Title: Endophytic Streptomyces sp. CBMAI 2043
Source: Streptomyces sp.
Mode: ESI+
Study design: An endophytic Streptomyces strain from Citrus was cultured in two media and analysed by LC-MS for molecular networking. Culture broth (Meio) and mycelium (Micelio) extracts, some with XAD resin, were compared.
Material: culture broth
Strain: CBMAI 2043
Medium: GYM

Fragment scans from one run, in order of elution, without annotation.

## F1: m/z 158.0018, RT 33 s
56.9422/12
60.9865/8
61.0464/6
72.9851/10
74.9523/7
78.9952/15
84.9592/7
88.9943/10
94.0394/7
97.9657/8
100.9301/6
102.0129/100
103.0070/15
113.9596/7
116.9760/33
120.0230/13
121.0250/7
121.0500/63

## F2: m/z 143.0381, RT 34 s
56.9643/10
60.9865/100
62.9289/13
64.9269/2
68.0108/2
70.0129/5
78.9972/16
79.0170/5
84.9593/6
86.0584/1
88.9922/14
97.0279/3
102.0133/36
103.9558/3
104.0093/6
120.0235/6
121.9657/2
131.9606/3

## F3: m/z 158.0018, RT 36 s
56.9426/10
60.9569/10
63.0008/10
69.0447/4
72.0803/12
72.9378/3
84.9593/29
97.9682/16
98.9845/4
100.9336/2
102.0130/100
106.9916/6
116.9760/10
120.0232/30
121.0511/62
144.0981/2

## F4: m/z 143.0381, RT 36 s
56.9642/8
60.9865/100
62.9288/12
62.9826/2
64.9276/2
70.0122/4
78.9974/13
79.0177/6
84.9596/5
88.0226/3
88.9924/12
97.0063/2
102.0134/37
103.0157/3
103.9547/3
104.0093/4
120.0245/2
121.9635/2

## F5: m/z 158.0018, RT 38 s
56.9656/10
59.0056/3
63.0008/4
72.9862/3
78.9978/3
84.9593/20
97.9688/17
97.9932/3
98.9856/2
102.0131/100
106.9909/7
110.0089/2
114.0516/4
119.0850/12
120.0236/52
121.0502/41
121.0632/17
138.0318/8

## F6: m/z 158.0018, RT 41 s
56.9428/18
59.0092/10
59.9574/10
60.9868/15
62.9997/7
72.0806/11
72.9847/11
78.9977/12
84.9593/81
94.0405/20
97.9692/32
102.0141/100
103.0070/18
119.9775/15
120.0233/39
121.0505/80
131.0825/5
156.0779/18

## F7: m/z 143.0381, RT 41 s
56.9637/13
58.0664/2
60.9861/100
62.9288/11
62.9814/2
64.9257/2
78.9966/15
79.0175/2
84.9595/7
88.0224/2
88.9921/11
97.0070/4
102.0129/26
103.0150/2
103.9560/4
104.0065/2
120.0236/6
131.9624/4

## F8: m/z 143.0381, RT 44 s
56.9641/14
60.9862/100
61.0078/3
62.9274/13
64.9265/5
70.0135/4
78.9966/12
79.0169/7
84.9598/9
88.9922/21
100.0744/4
102.0132/38
103.0144/3
103.9563/5
104.0095/5
120.0236/7
128.1059/5
131.9598/3

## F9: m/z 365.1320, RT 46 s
98.9845/10
127.0157/11
141.0483/5
155.0461/17
204.8571/4
214.8716/6
216.9032/8
238.8469/5
243.1041/12
262.8773/7
277.8814/5
280.8917/6
281.2047/11
288.8729/5
288.9137/5
306.9123/8
309.2596/13
365.1362/100

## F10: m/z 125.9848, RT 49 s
58.0642/59
59.0614/18
59.9306/5
68.0477/23
70.9436/21
84.0832/15
84.9587/100
86.0051/47
88.0776/12
106.9632/34
111.9682/44
112.0962/31
112.1109/27
120.0233/29

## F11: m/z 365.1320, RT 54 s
59.0588/5
74.0968/20
174.0159/13
183.0803/7
185.1149/7
217.8615/5
231.0816/6
242.8356/6
243.0996/5
250.8787/4
257.1314/13
264.8823/4
264.9509/6
266.8831/8
268.8690/7
284.8920/21
285.9139/5
365.1363/100

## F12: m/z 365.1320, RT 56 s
74.0953/13
98.9818/9
110.0199/7
137.1308/6
164.0755/5
165.0209/9
203.0519/7
231.8452/4
237.8983/4
243.1002/26
254.8654/18
266.8831/11
278.8852/8
280.8455/6
282.8592/4
287.3124/3
335.2784/3
365.1356/100

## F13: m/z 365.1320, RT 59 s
84.9619/10
127.0146/4
155.0460/6
183.0770/6
185.1169/4
209.9811/4
220.9027/6
226.8712/6
227.8723/12
237.8621/4
243.0992/7
252.2399/5
254.8533/4
266.8841/13
268.8974/6
288.8731/5
309.0923/4
365.1353/100

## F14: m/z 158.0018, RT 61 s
56.9417/30
56.9633/12
60.9869/28
72.0810/21
72.9343/14
72.9850/11
84.9592/57
85.9816/7
100.9305/30
102.0133/100
103.0074/27
116.9755/15
120.0233/58
121.0206/21
121.0512/26
131.0589/15
133.0610/14
143.0838/11

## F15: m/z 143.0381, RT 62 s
56.9641/19
60.9862/100
62.9293/15
62.9819/6
62.9906/3
70.0137/6
78.9967/14
84.9594/12
88.0230/3
88.9921/10
97.0273/3
102.0133/39
103.0166/3
103.9548/6
104.0094/4
120.0235/5
122.0203/2
131.9628/3

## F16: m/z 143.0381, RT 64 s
50.0000/1
56.9640/12
60.9573/3
60.9863/100
61.0071/3
62.9287/7
62.9817/4
70.0121/3
78.9975/9
79.0167/2
84.9595/6
88.9919/8
102.0132/36
103.9563/4
104.0083/3
120.0234/3
121.9663/1
131.9615/3

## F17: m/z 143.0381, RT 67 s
56.9646/14
60.9863/100
62.9291/10
62.9815/5
62.9899/5
64.0033/3
64.9268/3
78.9968/20
79.0168/8
84.9593/4
88.0234/3
88.9928/17
102.0131/28
103.0147/3
103.9553/3
104.0066/6
120.0240/8
131.9610/3

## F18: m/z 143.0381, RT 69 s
56.9635/19
60.9863/100
62.9292/11
62.9817/3
70.0131/2
78.9968/12
79.0178/6
84.9597/14
88.0225/3
88.9927/8
97.0068/2
97.0272/3
102.0133/37
104.0082/4
105.9515/2
120.0235/3
121.9679/2
131.9596/4

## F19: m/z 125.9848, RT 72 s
57.0675/23
57.9352/16
58.0642/88
68.0249/93
84.9591/94
85.0514/36
86.0951/100
87.0911/34
93.0577/37
96.0135/19
120.9682/32
121.9663/19
122.9685/4

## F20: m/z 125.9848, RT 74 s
58.0642/31
58.9606/11
67.9963/10
70.0641/14
72.9363/23
80.9426/10
84.9595/100
85.0514/19
87.0082/14
100.0744/12
111.9718/5

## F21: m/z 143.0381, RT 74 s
56.9644/17
60.9862/100
61.0077/5
62.9286/7
62.9914/2
64.9260/2
70.0112/4
78.9972/6
79.0180/3
84.9592/13
88.0243/2
88.9919/12
98.9826/2
102.0126/33
102.9893/3
103.9550/2
104.0104/3
120.0241/6

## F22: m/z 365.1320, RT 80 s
83.0833/4
84.9590/3
102.0935/3
155.0463/12
169.1576/11
185.1135/6
242.9106/7
243.0986/13
243.9007/12
244.1027/5
266.8826/15
267.0299/6
267.8997/9
268.8632/5
269.8163/5
276.8458/6
339.1338/4
365.1357/100

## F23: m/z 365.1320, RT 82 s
90.9754/5
98.9846/5
105.0342/9
121.0979/2
155.0499/5
183.0832/5
192.9968/8
200.8552/12
236.8557/8
238.8566/3
243.0947/14
251.8526/8
266.8844/36
273.8857/17
274.9049/6
285.8963/9
290.8741/4
365.1353/100

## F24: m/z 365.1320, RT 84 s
51.0219/25
71.0513/10
74.0961/57
137.9659/14
138.0531/26
155.0460/12
183.0785/20
243.1004/49
252.2379/9
254.8708/21
259.9602/21
260.8742/15
266.8833/24
285.8904/17
289.3596/10
306.8035/12
340.9312/12
365.1360/100

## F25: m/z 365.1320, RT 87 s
60.0430/6
69.0721/2
74.0990/5
97.1021/3
116.1060/7
163.0742/16
185.1169/2
201.1648/4
214.9154/2
224.8805/5
243.0988/10
253.1021/6
265.8901/5
266.8831/3
280.0375/4
284.8935/20
324.8936/5
365.1353/100

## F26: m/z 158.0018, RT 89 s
56.9416/100
60.9869/12
63.0009/20
67.0564/35
72.0782/45
72.9846/25
80.9732/48
84.9594/46
94.0405/14
97.9686/59
98.9732/28
102.0132/42
102.8774/30
104.9919/21
112.0054/47
121.0518/42
127.9403/23
139.0547/29

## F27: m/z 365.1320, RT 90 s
59.0600/6
98.9846/8
127.0107/4
155.0461/11
165.1259/5
165.1609/5
197.8921/4
222.8338/4
236.8524/7
237.8569/4
239.0308/14
243.0993/7
244.1043/4
260.8363/7
266.8842/13
278.8448/4
302.9020/4
365.1359/100

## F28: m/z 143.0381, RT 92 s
56.9643/22
60.9863/100
62.9283/7
62.9817/3
64.9252/4
70.0122/9
78.9965/12
79.0183/5
84.9595/10
88.0206/4
88.9923/19
97.0072/3
102.0126/38
103.9554/3
104.0069/2
104.9067/2
120.0225/6
122.0192/2

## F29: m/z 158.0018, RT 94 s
55.9347/15
56.9423/10
60.9860/28
67.0307/12
72.9856/25
84.9594/100
91.0524/11
94.0373/22
97.9692/29
101.9508/15
102.0124/84
103.0080/28
118.9390/13
120.0243/30
121.0518/62
130.0162/10
138.0315/9
147.1056/11

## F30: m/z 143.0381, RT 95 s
56.9647/13
60.9561/2
60.9860/100
62.9287/10
62.9816/5
70.0121/9
71.0108/2
78.9962/8
84.9593/11
85.9596/2
88.0233/6
88.9923/10
102.0129/36
103.9565/2
104.0065/2
120.0235/10
128.1043/2
131.9588/2

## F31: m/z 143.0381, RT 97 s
56.9651/11
60.9572/2
60.9864/100
61.0076/3
62.9291/10
62.9816/2
70.0141/2
78.9977/12
79.0187/3
84.9595/16
88.0226/4
88.9922/16
90.9885/2
102.0133/39
103.0175/2
103.9554/4
120.0233/7
128.1077/2

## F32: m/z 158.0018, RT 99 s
56.9414/36
72.0806/18
72.9865/33
84.9590/85
91.0506/20
97.9701/23
98.0480/10
99.0260/43
102.0135/100
103.0071/14
106.9917/14
112.8551/18
113.9816/14
116.9788/22
119.0359/34
120.0232/53
121.0504/46
144.0579/35

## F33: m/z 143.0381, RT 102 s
56.9644/13
60.9863/100
62.0300/2
62.9281/6
64.9271/3
70.0124/8
75.0096/3
78.9978/14
79.0195/3
84.9592/15
88.0226/3
88.9924/12
100.0744/2
100.9859/3
102.0133/32
103.0166/3
103.9550/2
120.0233/6

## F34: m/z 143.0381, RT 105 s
56.9643/21
58.0643/3
60.9862/100
62.9282/6
62.9817/4
62.9900/4
78.9965/7
79.0163/2
84.9592/6
88.9920/6
97.0071/2
100.0746/1
102.0131/36
103.9565/4
104.0072/3
105.9538/1
120.0233/4
128.1070/2

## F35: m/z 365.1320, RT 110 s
74.0960/6
86.0946/10
127.0150/12
157.0236/3
185.0429/6
220.8822/3
226.8727/4
227.8718/7
236.8505/7
239.0276/5
251.2383/3
260.8750/4
266.8830/4
268.8858/4
278.9370/4
281.8946/3
290.8890/4
365.1342/100

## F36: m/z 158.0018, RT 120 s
56.9423/13
57.0427/23
63.0009/9
72.9850/10
76.9331/31
84.9602/100
85.9840/12
97.9671/16
98.9846/45
102.0129/75
103.0107/12
105.0697/7
107.1385/13
120.0237/43
121.0513/38
134.8974/10
136.9531/9
143.0779/10

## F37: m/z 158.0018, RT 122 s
56.9423/11
56.9636/21
72.0806/12
72.9873/34
73.9890/12
84.9593/100
86.0951/11
90.9457/13
94.0607/7
97.9658/8
102.0138/81
103.0177/12
113.9631/10
114.0480/10
116.9792/8
120.0233/5
121.0481/34
130.0241/6

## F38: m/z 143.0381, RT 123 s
56.9641/18
60.9865/100
61.0069/2
62.9287/5
62.9819/2
70.0123/8
74.9763/2
78.9969/10
79.0182/5
84.9591/7
88.0226/1
88.9919/14
100.0743/1
102.0129/33
103.0147/1
104.0080/2
118.9921/2
120.0235/6

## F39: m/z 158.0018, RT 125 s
56.9422/28
56.9643/37
57.0706/7
58.9605/20
60.9868/11
72.9865/16
78.9947/9
84.9591/42
97.9682/18
98.9834/10
102.0130/100
114.9578/11
116.0575/9
120.0234/33
121.0516/50
121.9708/38
133.0518/27
144.0605/4

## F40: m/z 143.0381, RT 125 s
54.9978/2
56.9640/20
60.9578/3
60.9862/100
61.0083/2
62.9296/6
62.9819/3
70.0120/4
78.9977/13
79.0188/3
84.9591/18
88.9919/5
97.0073/2
102.0135/32
103.9540/4
104.0083/3
120.0228/5
121.9624/3

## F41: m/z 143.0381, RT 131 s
56.9637/10
60.9864/100
61.0078/8
62.9282/7
64.9250/2
70.0125/3
74.9748/2
75.0075/2
78.9973/16
79.0194/7
79.0560/3
84.9598/8
88.0227/5
88.9921/17
102.0128/27
103.9543/3
104.0087/5
120.0233/6

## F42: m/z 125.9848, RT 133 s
58.0642/81
79.9407/20
84.9589/20
85.0482/22
86.0968/38
93.0580/100
112.0742/16
112.0943/8
112.9652/30

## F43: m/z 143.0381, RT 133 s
56.9639/16
58.9605/1
60.9864/100
61.0076/4
62.9286/7
62.9815/3
64.9249/1
78.9969/9
84.9597/7
88.0230/8
88.9924/12
102.0131/34
103.0562/1
103.9554/1
104.0078/4
116.9978/4
120.0241/4
133.9596/3

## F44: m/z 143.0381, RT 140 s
56.9646/18
59.0063/2
60.9579/2
60.9865/100
62.9282/3
62.9813/3
62.9930/2
70.0120/2
78.9967/6
81.0137/2
84.9606/4
88.0229/4
88.9917/13
102.0133/33
103.0107/2
103.9531/3
104.0071/3
120.0221/3

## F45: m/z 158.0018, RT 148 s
56.9424/55
60.9868/10
72.0806/15
72.9371/13
72.9879/7
78.0115/21
78.9974/31
84.9590/79
91.0513/18
97.9698/46
99.9352/16
102.0136/66
106.9595/20
106.9924/37
119.0897/8
120.0216/33
120.0838/24
121.0515/100

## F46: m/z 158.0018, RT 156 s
56.9425/66
63.0039/6
71.0601/4
72.9848/5
79.9562/17
84.9592/43
91.0554/5
94.0406/21
96.0824/5
98.9848/22
100.9339/6
102.0133/15
117.9606/22
120.0234/16
121.0188/10
121.0519/100
138.0352/3
146.0771/11

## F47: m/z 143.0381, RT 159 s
56.9649/28
58.0641/4
60.9574/3
60.9864/100
62.9294/13
62.9818/7
70.0131/2
72.0094/3
78.9966/13
79.0178/9
80.9919/3
83.9755/2
84.9593/9
88.0234/4
88.9918/19
102.0126/31
104.0764/2
120.0231/7

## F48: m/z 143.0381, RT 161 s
56.9640/15
60.9573/5
60.9862/100
62.9291/9
70.0120/4
78.9969/17
79.0165/3
84.9594/13
88.0226/8
88.9919/8
90.9953/3
97.0306/3
102.0131/32
103.0157/3
103.9558/10
104.0092/10
128.0609/3
131.9627/3

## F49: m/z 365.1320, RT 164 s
93.9706/21
127.0177/22
156.0442/14
172.9996/7
176.9229/3
203.0553/19
227.0535/7
233.8804/15
236.8450/12
243.0996/13
248.9329/5
266.8833/34
280.9323/4
284.8936/5
291.8830/4
315.8236/3
324.3579/8
365.1359/100

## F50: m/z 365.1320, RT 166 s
74.0939/3
87.0425/4
97.0897/6
105.0341/5
159.0241/1
183.0819/6
195.8992/4
230.0320/1
235.0210/3
238.8172/4
240.9587/1
243.1002/5
251.1356/2
266.8843/13
283.8658/17
324.3640/3
351.3685/3
365.1351/100

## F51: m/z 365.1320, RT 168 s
143.0340/6
175.0152/6
185.0424/45
187.0458/7
195.0366/10
199.0216/8
203.0531/74
205.0303/6
214.9177/6
254.9402/6
266.8264/6
290.8683/6
307.9147/27
317.0801/11
327.1953/8
347.0941/28
350.0739/10
365.1348/100

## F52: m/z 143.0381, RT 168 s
56.9641/19
60.9864/100
61.0071/8
62.9285/8
62.9902/3
68.9974/4
78.9972/11
84.9592/11
87.9414/2
88.9918/16
90.9885/4
102.0133/32
103.9536/1
104.0088/9
120.0232/2
121.9698/1
128.1080/4
133.9562/1

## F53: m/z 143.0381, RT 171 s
56.9645/27
60.9863/100
61.0079/10
62.9294/4
62.9816/5
63.9675/2
70.0123/5
78.9973/9
79.0180/2
84.0816/4
84.9594/13
88.0228/7
88.9928/7
97.0071/5
102.0130/40
104.0094/3
120.0240/3
131.9626/3

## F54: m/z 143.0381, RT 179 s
56.9645/10
60.9862/100
61.0071/12
62.9285/9
62.9817/4
64.9268/4
70.0123/2
78.9966/13
79.0168/5
80.9918/1
84.9590/4
88.0224/6
88.9923/9
102.0133/40
103.9565/2
104.0077/2
120.0242/5
131.9592/2

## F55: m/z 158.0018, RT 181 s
56.9419/21
56.9659/13
60.9869/20
72.9874/19
84.9266/19
84.9591/100
96.9659/9
97.9682/55
98.9846/8
102.0131/95
117.1026/7
120.0237/70
121.0210/10
121.0519/95
138.0310/18
140.0687/14
144.0570/9
145.0670/8

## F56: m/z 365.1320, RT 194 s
74.0965/13
98.9848/13
155.0466/12
156.0464/6
185.0424/16
203.0543/14
215.9077/3
236.8506/4
243.1003/8
243.9507/5
252.8866/6
266.8833/11
268.1782/4
272.8801/3
284.9039/3
288.8949/5
326.1809/5
365.1356/100

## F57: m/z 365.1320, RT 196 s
74.0961/15
127.0149/4
188.9090/5
195.0355/7
202.8500/9
214.9168/13
226.8714/7
233.8860/7
242.8570/12
243.0992/11
251.2368/4
267.9007/11
277.3405/9
306.3144/11
306.9034/4
307.9309/4
326.2769/5
365.1345/100

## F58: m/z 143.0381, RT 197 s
56.9643/21
60.9864/100
62.9292/4
62.9824/2
70.0126/4
75.0096/2
78.9975/11
84.9592/21
86.9556/2
88.0225/2
88.9924/18
97.0294/4
102.0133/34
103.0177/2
103.9560/2
104.0096/5
120.0236/6
131.9602/2

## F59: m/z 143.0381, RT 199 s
56.9639/13
58.0637/2
60.9864/100
61.0067/4
62.9287/6
64.9277/3
77.0152/2
78.9971/24
79.0181/5
80.9921/2
81.0169/1
84.9597/11
88.0228/5
88.9922/13
102.0130/48
103.0144/2
104.0096/4
120.0236/4

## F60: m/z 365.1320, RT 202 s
74.0961/20
77.0358/7
83.0833/4
98.9831/9
116.1062/11
123.0376/6
173.0102/5
198.2034/7
232.9093/4
237.0845/6
238.8602/4
268.9094/6
273.8684/5
284.8913/20
321.1165/5
327.0594/5
347.2957/11
365.1363/100

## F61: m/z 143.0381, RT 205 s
49.9999/2
56.9640/23
60.9573/4
60.9863/100
61.0081/8
62.9289/4
70.0129/6
78.9978/19
79.0173/5
84.9597/14
88.0231/7
88.9920/8
100.0751/2
102.0133/39
103.9562/5
104.0095/2
120.0223/8
132.0862/2

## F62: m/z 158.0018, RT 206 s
56.9423/42
56.9635/12
60.0430/11
60.9878/9
72.9856/6
84.9591/86
85.9815/8
89.1197/3
97.9692/3
100.9340/3
102.0123/100
120.0233/27
121.0510/36
146.0719/13
155.0592/10

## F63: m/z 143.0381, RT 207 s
56.9639/24
60.9864/100
61.0078/2
62.9290/5
62.9826/4
70.0127/6
77.0390/1
78.9966/21
79.0172/4
84.9593/26
88.0238/2
88.9919/10
97.0069/5
102.0132/30
105.9502/2
120.0205/4
125.0424/2
128.9620/1

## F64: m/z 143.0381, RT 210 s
56.9646/27
60.9866/100
61.0067/9
62.9292/3
62.9818/3
70.0120/6
78.9978/15
79.0194/3
84.0093/1
84.9598/10
88.9923/17
97.0067/2
97.0273/3
102.0133/47
104.0092/2
116.9978/1
120.0233/3
133.9595/2

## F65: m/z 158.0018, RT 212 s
56.9423/5
58.0648/6
60.9858/45
72.0797/14
79.0531/4
83.9520/4
84.9592/31
85.1120/6
97.9693/13
102.0124/100
103.0087/26
116.9767/14
120.0226/18
121.0502/87
128.9660/2

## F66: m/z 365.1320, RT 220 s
59.0588/9
74.0965/28
155.0460/5
161.1304/4
183.0767/3
211.0180/5
235.8725/5
243.0959/13
248.8680/11
266.8775/4
267.8895/5
277.8990/3
279.8791/3
282.8704/5
307.8519/3
310.9894/3
324.8189/4
365.1362/100

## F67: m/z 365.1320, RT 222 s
60.0457/5
74.0961/18
123.1180/5
155.0461/9
187.1448/8
202.8927/2
221.8695/2
223.0953/5
226.8711/3
238.8895/3
244.0986/3
265.8857/8
266.8799/11
266.8999/1
280.9149/4
365.1348/100

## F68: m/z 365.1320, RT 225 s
98.9865/8
109.0732/12
155.0459/2
161.0953/4
181.0989/4
183.0769/7
203.0503/4
211.9303/4
226.8712/2
235.8774/3
243.0951/4
261.8536/3
266.8829/5
271.8527/4
272.8738/4
277.0755/11
284.8509/3
365.1355/100

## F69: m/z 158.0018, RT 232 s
56.9404/8
60.9869/9
72.0808/11
83.0486/8
84.9593/40
91.0215/9
92.0566/12
94.0406/6
97.9659/23
98.9876/6
102.0130/82
103.0150/12
120.0195/8
120.9681/12
121.0510/100
131.0469/13
131.0826/12
144.0922/13

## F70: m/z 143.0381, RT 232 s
56.9644/15
60.9575/2
60.9864/100
61.0073/10
62.9295/5
62.9819/5
70.0121/4
70.0651/2
78.9961/7
79.0168/7
81.0323/2
84.9596/14
88.0225/4
88.9928/9
102.0133/32
104.0060/4
120.0235/7
128.1089/1

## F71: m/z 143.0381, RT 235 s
56.9640/24
59.0588/2
60.9861/100
61.0069/12
62.9287/4
68.9409/2
70.0124/9
78.9970/12
79.0178/10
84.9594/18
88.0224/5
88.9929/18
100.0772/2
102.0135/43
103.9568/3
120.0234/12
121.9633/2
122.0160/2

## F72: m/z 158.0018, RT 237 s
56.9423/18
56.9632/36
67.0278/6
78.9541/13
84.9592/100
88.9821/12
93.9402/10
94.0401/17
97.9691/20
97.9898/6
102.0116/27
103.0071/16
118.0849/26
118.1486/6
120.0252/38
121.0493/47
132.9693/24
156.0419/12

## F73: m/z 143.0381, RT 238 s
56.9645/21
60.9572/2
60.9864/100
62.9294/6
62.9816/3
70.0122/3
78.9970/8
79.0178/4
84.9597/10
88.0225/3
88.9936/4
98.9851/3
102.0129/33
103.0142/3
104.0083/2
120.0236/3
128.1077/2
131.9625/4

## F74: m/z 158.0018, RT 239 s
56.9423/51
56.9647/32
58.0277/44
59.0064/58
63.0008/40
72.0807/12
84.8730/16
84.9597/89
98.9846/27
100.0225/20
100.9338/12
102.0131/100
103.0527/20
111.0407/28
120.0233/25
121.0506/77
140.0688/37
141.1032/47
